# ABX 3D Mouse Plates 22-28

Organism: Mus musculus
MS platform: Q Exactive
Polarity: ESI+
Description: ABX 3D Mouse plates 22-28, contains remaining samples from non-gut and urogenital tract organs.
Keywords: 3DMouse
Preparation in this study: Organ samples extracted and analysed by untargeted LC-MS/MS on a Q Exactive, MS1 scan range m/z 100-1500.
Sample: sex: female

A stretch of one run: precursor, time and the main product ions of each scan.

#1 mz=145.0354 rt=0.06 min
strong (>30%): 122.019
medium (5-30%): 84.960 97.008 104.009 121.966

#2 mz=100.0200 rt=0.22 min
strong (>30%): 58.998 77.009 82.014
medium (5-30%): 59.941 83.015 84.081
weak (<5%): 59.999 84.045 95.019

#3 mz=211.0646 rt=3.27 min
strong (>30%): 84.960 211.064
medium (5-30%): 53.929 56.997 152.985

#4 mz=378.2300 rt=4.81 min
strong (>30%): 378.233
weak (<5%): 90.044

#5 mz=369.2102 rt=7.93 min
strong (>30%): 369.211
weak (<5%): 56.965 179.139 282.309 350.242

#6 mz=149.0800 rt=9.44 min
strong (>30%): 149.082
medium (5-30%): 68.050 121.028
weak (<5%): 68.991 108.056 121.076

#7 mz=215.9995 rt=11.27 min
strong (>30%): 87.977 173.989

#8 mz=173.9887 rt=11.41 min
strong (>30%): 118.968 132.080
medium (5-30%): 87.977 117.058 173.989

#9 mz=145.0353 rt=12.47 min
strong (>30%): 121.966 122.019
medium (5-30%): 62.929 84.960 97.008 103.956 118.968 126.956
weak (<5%): 55.935
